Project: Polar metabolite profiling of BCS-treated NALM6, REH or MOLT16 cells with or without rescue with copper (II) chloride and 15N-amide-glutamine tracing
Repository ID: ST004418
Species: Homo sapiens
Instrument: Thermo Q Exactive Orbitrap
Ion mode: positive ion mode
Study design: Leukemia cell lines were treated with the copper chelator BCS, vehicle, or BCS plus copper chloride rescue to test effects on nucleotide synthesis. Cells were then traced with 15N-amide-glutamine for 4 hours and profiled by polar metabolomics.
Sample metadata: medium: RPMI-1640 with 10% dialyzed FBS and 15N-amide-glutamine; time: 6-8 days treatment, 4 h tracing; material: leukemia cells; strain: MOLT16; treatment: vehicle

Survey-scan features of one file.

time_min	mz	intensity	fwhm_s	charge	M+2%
6.31	264.107	1.3e5	135	-	-
6.31	290.240	1.3e5	109	-	-
6.31	787.599	1.2e5	46	-	-
6.31	735.570	1.0e5	29	-	-
6.34	138.076	5.2e5	39	-	-
6.34	156.079	1.4e5	13	-	-
6.34	120.070	1.4e5	30	-	-
6.34	157.079	1.2e5	20	-	-
6.34	170.118	1.0e5	113	-	-
6.34	89.071	8.8e4	36	-	-
6.34	163.076	7.5e4	12	-	-
6.36	319.064	9.1e5	44	-	-
6.36	138.055	2.4e5	64	-	-
6.36	134.118	1.5e5	29	-	-
6.36	85.028	1.0e5	41	-	-
6.36	537.193	7.4e4	13	-	-
6.39	129.105	4.6e5	15	-	-
6.39	185.165	2.5e5	32	-	-
6.39	218.175	1.2e5	12	-	-
6.41	142.098	1.0e5	28	-	-
6.41	182.067	8.4e4	13	-	-
6.41	119.090	7.7e4	13	-	-
6.44	548.011	4.8e5	33	-	-
6.44	74.060	2.6e5	51	-	-
6.44	263.094	1.4e5	42	-	-
6.44	302.067	1.1e5	23	-	-
6.44	121.063	9.1e4	16	-	-
6.44	664.455	8.6e4	32	-	-
6.46	276.195	1.3e5	71	-	-
6.46	197.045	1.3e5	51	-	-
6.46	358.367	7.6e4	47	-	-
6.46	198.043	6.3e4	10	-	-
6.48	119.082	6.8e5	44	-	-
6.48	293.097	5.0e5	7	-	-
6.48	123.055	4.3e5	28	-	-
6.48	428.082	4.0e5	9	-	-
6.48	101.071	3.3e5	9	-	-
6.48	166.071	2.5e5	74	-	-
6.48	277.074	1.0e5	25	-	-
6.48	230.102	1.0e5	15	-	-
6.48	230.113	9.8e4	22	-	-
6.48	284.294	8.0e4	12	-	-
6.48	506.257	8.0e4	41	-	-
6.51	189.087	4.1e5	31	-	-
6.51	410.072	3.5e5	13	-	-
6.51	258.060	2.1e5	38	-	-
6.51	414.034	1.9e5	23	-	-
6.51	167.034	1.3e5	60	-	-
6.51	338.341	9.2e4	13	-	-
6.53	212.056	4.8e5	42	-	-
6.53	103.052	8.2e4	31	-	-
6.53	209.154	7.5e4	28	-	-
6.56	196.061	5.3e5	73	-	-
6.58	230.066	4.3e5	57	-	-
6.58	338.034	2.6e5	64	-	-
6.58	413.982	1.9e5	13	-	-
6.58	869.939	1.1e5	26	-	-
6.58	159.157	7.4e4	9	-	-
6.58	140.071	7.3e4	12	-	-
6.61	459.974	2.4e5	55	-	-
6.61	691.991	1.4e5	52	-	-
6.61	205.082	1.3e5	67	-	-
6.63	177.087	3.5e5	19	-	-
6.63	128.144	1.6e5	51	-	-
6.63	304.113	1.2e5	48	-	-
6.63	226.090	1.0e5	15	-	-
6.63	194.085	9.9e4	60	-	-
6.63	320.022	8.2e4	23	-	-
6.63	228.232	8.1e4	50	-	-
6.65	232.094	8.5e5	47	-	-
6.65	152.057	4.6e5	19	-	-
6.65	175.090	8.6e4	58	-	-
6.65	518.033	8.2e4	9	-	-
6.65	413.081	8.0e4	12	-	-
6.65	138.116	7.6e4	7	-	-
6.65	831.907	7.4e4	22	-	-
6.68	398.976	1.5e5	52	-	-
6.68	194.045	9.9e4	38	-	-
6.68	502.244	8.8e4	17	-	-
6.68	226.071	8.2e4	16	-	-
6.68	297.133	7.0e4	31	-	-
6.70	380.090	6.0e5	26	1	-
6.70	218.066	2.7e5	20	-	-
6.70	180.051	1.7e5	15	-	-
6.70	428.203	1.4e5	17	-	-
6.70	440.054	8.4e4	26	-	-
6.70	246.060	8.0e4	16	-	-
6.70	188.129	7.2e4	10	-	-
6.70	390.102	6.0e4	10	-	-
6.73	128.034	2.3e5	22	-	-
6.73	421.959	1.2e5	51	-	-
6.73	720.586	8.4e4	12	-	-
6.73	384.294	7.4e4	16	-	-
6.75	134.081	1.7e5	25	-	-
6.75	400.105	9.8e4	45	-	-
6.75	144.077	9.5e4	19	-	-
6.75	501.002	8.0e4	33	-	-
6.75	288.071	7.8e4	9	-	-
6.78	493.120	7.3e5	36	1	-
6.78	197.056	4.2e5	50	-	-
6.78	161.092	3.2e5	32	-	-
6.78	129.102	2.4e5	29	-	-
6.78	201.051	1.6e5	34	-	-
6.78	341.046	1.2e5	41	-	-
6.78	127.039	9.6e4	15	-	-
6.78	233.097	9.3e4	25	-	-
6.78	242.175	6.8e4	18	-	-
6.80	561.072	3.0e5	44	1	-
6.80	345.085	1.8e5	47	-	-
6.80	150.076	1.4e5	23	-	-
6.80	165.087	1.3e5	13	-	-
6.80	318.080	8.3e4	13	-	-
6.80	108.045	6.7e4	19	-	-
6.82	178.123	2.8e5	25	-	-
6.82	203.139	1.9e5	16	-	-
6.82	522.082	1.5e5	25	-	-
6.82	492.985	9.2e4	17	-	-
6.82	90.659	8.1e4	32	-	-
6.82	118.123	7.3e4	10	-	-
6.82	202.181	6.9e4	22	-	-
6.82	287.123	6.6e4	18	-	-
6.82	230.175	6.5e4	12	-	-
6.85	202.119	4.6e5	41	-	-
6.85	90.547	3.8e5	86	-	-
6.85	818.927	1.7e5	73	-	-
6.85	229.154	9.8e4	19	-	-
6.85	207.061	9.1e4	36	-	-
6.87	278.086	8.2e5	23	1	-
6.87	460.041	4.3e5	25	1	-
6.87	830.904	2.1e5	67	-	-
6.87	150.113	9.9e4	12	-	-
6.87	282.059	9.6e4	22	-	-
6.87	313.142	8.5e4	26	-	-
6.90	182.045	3.4e5	19	-	-
6.90	630.046	1.8e5	23	-	-
6.90	410.100	1.7e5	29	-	-
6.90	170.045	1.1e5	41	-	-
6.90	252.047	9.8e4	23	-	-
6.90	130.086	9.3e4	16	-	-
6.90	191.165	8.7e4	13	-	-
6.90	320.107	7.7e4	19	-	-
6.90	163.072	7.7e4	32	-	-
6.90	912.007	7.3e4	10	-	-
6.92	260.076	4.5e5	26	-	-
6.92	234.076	2.3e5	29	-	-
6.92	102.128	1.7e5	35	-	-
6.92	591.085	1.5e5	52	-	-
6.92	496.939	1.3e5	55	-	-
6.92	557.116	1.3e5	13	-	-
6.92	146.062	1.3e5	19	-	-
6.92	602.001	1.1e5	15	-	-
6.92	518.033	7.2e4	9	-	-
6.95	300.068	4.4e5	19	-	-
6.95	320.077	3.2e5	66	-	-
6.95	338.088	1.3e5	57	-	-
6.95	390.119	7.4e4	16	-	-
6.95	175.043	6.7e4	12	-	-
6.97	90.091	1.7e5	18	-	-
6.97	550.078	1.2e5	22	-	-
6.97	319.093	1.1e5	48	-	-
6.97	194.118	1.1e5	99	-	-
6.97	839.907	9.0e4	15	-	-
6.97	302.015	8.9e4	16	-	-
6.97	445.382	7.6e4	25	-	-
6.97	302.086	6.9e4	12	-	-
6.97	334.112	6.2e4	13	-	-
6.99	852.883	3.1e5	22	1	40
6.99	337.103	1.8e5	39	-	-
6.99	246.113	1.3e5	15	-	-
6.99	381.149	1.1e5	12	-	-
6.99	172.108	8.3e4	15	-	-
7.02	397.144	9.5e5	13	1	-
7.02	231.110	4.0e5	25	-	-
7.02	124.087	2.9e5	115	-	-
7.02	120.061	2.7e5	13	-	-
7.02	200.103	1.5e5	35	-	-
7.02	546.007	1.1e5	15	-	-
7.02	467.090	9.8e4	19	-	-
7.02	172.142	8.8e4	29	-	-
7.02	336.139	7.6e4	16	-	-
7.02	449.337	6.9e4	18	-	-
7.02	237.163	6.1e4	12	-	-
7.04	77.091	8.6e5	25	-	-
7.04	132.095	2.3e5	18	-	-
7.04	349.123	1.9e5	16	-	-
7.04	113.108	1.8e5	19	-	-
7.04	349.140	1.2e5	12	-	-
7.04	398.128	9.3e4	9	-	-
7.04	319.081	8.1e4	12	-	-
7.07	184.108	8.1e5	53	1	-
7.07	247.109	5.7e5	15	1	15
7.07	72.081	4.4e5	25	-	-
7.07	461.358	2.3e5	66	-	-
7.07	224.103	2.0e5	31	-	-
7.07	302.242	1.5e5	50	-	-
7.07	123.097	1.2e5	18	-	-
7.07	408.112	1.0e5	50	-	-
7.07	513.085	9.8e4	16	-	-
7.07	349.063	6.2e4	9	-	-
7.09	224.039	3.5e5	18	-	-
